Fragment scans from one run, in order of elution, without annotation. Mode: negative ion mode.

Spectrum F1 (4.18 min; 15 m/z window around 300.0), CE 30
**large, > 25 %** 220.1460 221.1538 236.1047
**small, ≤ 25 %** 146.9600 174.9552 192.1146 222.1571 237.1084 293.1760 297.1533

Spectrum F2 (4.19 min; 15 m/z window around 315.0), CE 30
**large, > 25 %** 183.0110 311.1683
**small, ≤ 25 %** 143.1063 179.1070 184.0167 247.0762 261.0928 312.1710 313.1122 313.1683

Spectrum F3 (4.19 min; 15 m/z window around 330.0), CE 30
**large, > 25 %** 183.0111 325.1838
**small, ≤ 25 %** 57.0331 79.9559 170.0038 184.0166 185.0075 197.0261 326.1871 327.1839

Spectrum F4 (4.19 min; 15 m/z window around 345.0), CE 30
**large, > 25 %** 183.0111 339.1995 340.2024
**small, ≤ 25 %** 146.9599 184.0150 197.0267 221.1525 236.1050 273.0655 341.1985

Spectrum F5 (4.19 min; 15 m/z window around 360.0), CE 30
**large, > 25 %** 118.0648 134.0360 220.1462 221.1541 236.1054 241.0739 256.0976 300.1396 342.1497 360.1598

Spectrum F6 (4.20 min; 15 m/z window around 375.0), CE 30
**large, > 25 %** 57.0331 83.0488 87.0074 97.0643 143.1072 146.9606 170.0036 174.9560 311.1696 371.1763

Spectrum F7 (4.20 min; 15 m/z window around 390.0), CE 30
**large, > 25 %** 57.0331 146.9602 183.0113 325.1831
**small, ≤ 25 %** 59.0124 87.0071 91.7558 99.9244 326.1866 339.1976

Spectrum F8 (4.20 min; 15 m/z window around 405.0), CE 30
**large, > 25 %** 143.1067 146.9595 174.9549 183.0105 243.0542 273.0659 339.1999
**small, ≤ 25 %** 79.9558 96.9586 340.2054

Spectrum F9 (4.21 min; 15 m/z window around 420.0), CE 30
**large, > 25 %** 57.0332 96.9587 146.9602 264.9013 292.0626 320.0584 321.0642 323.1179 337.0983
**small, ≤ 25 %** 143.1072

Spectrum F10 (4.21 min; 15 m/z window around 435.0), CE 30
**large, > 25 %** 57.0330 59.0125 87.0070 135.0789 146.9600 174.9556 311.1690 325.1868 342.8980 425.7655

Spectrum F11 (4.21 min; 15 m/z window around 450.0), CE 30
**large, > 25 %** 146.9598 183.0112 325.1839
**small, ≤ 25 %** 64.1555 87.0072 91.1991 96.9586 115.9193 128.8152 129.8619

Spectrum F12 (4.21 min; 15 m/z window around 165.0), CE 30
**large, > 25 %** 68.9943 116.9272
**small, ≤ 25 %** 102.9873 117.9273 130.9823 136.9311 142.9237 160.9343 162.8385 163.8389

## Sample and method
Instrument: Thermo Q Exactive Orbitrap
Study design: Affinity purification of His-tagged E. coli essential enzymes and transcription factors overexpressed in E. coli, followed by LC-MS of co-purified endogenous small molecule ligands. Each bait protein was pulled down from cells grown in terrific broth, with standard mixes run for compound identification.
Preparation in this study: His6-tagged bait purified on Ni-NTA magnetic beads, size-exclusion cleanup, ligands released in 80% methanol; C18 reversed-phase LC, Q Exactive Orbitrap, positive and negative full MS 50-1000 m/z at 70,000 resolution.
Run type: standard
Material: small molecule standard mixes
Method: negative ion mode, C18 reversed phase
This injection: pulldowngroup: standards
Dataset: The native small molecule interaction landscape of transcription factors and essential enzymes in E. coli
